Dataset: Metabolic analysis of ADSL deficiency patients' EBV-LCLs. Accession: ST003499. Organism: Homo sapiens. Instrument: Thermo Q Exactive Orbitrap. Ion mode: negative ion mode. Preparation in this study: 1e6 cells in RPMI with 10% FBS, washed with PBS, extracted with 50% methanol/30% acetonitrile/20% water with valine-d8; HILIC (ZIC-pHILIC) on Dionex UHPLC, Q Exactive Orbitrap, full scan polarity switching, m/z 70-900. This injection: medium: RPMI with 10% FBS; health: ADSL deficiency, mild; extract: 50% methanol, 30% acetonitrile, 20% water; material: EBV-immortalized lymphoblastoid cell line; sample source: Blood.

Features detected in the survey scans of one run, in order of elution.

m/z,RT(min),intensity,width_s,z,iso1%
321.999,11.22,5.8e4,9,-,-
226.109,11.22,4.8e4,14,-,-
131.046,11.24,3.3e5,14,-,-
118.051,11.24,2.6e5,19,-,-
154.062,11.24,1.9e5,13,-,-
184.038,11.24,1.1e5,15,-,-
350.024,11.24,9.4e4,16,-,-
240.144,11.24,8.7e4,69,-,-
137.036,11.24,8.0e4,54,-,-
306.034,11.24,7.7e4,18,-,-
372.006,11.24,6.3e4,16,-,-
158.944,11.24,5.8e4,26,-,-
218.067,11.24,5.7e4,23,-,-
159.103,11.24,5.0e4,51,-,-
112.041,11.26,3.2e5,21,-,-
190.018,11.26,1.3e5,10,-,-
227.093,11.26,9.4e4,71,-,-
199.098,11.26,7.5e4,78,-,-
126.056,11.26,6.8e4,73,-,-
307.115,11.26,5.7e4,6,-,-
94.978,11.29,8.8e4,8,-,-
175.025,11.29,8.3e4,19,-,-
127.051,11.29,6.8e4,23,-,-
393.988,11.29,5.8e4,14,-,-
144.030,11.29,5.3e4,35,-,-
300.049,11.31,6.0e5,10,1,11
76.970,11.31,4.1e5,108,-,-
236.078,11.31,1.9e5,11,-,-
304.061,11.31,1.3e5,18,-,-
231.087,11.31,6.6e4,40,-,-
264.161,11.31,6.2e4,42,-,-
125.061,11.31,5.8e4,48,-,-
334.126,11.33,5.8e5,10,1,12
319.126,11.33,4.6e5,10,1,14
404.105,11.33,3.0e5,9,1,16
343.064,11.33,7.7e4,11,-,-
164.035,11.35,2.4e5,48,-,-
122.025,11.35,1.6e5,21,-,-
363.091,11.35,9.0e4,10,-,-
127.015,11.35,6.7e4,30,-,-
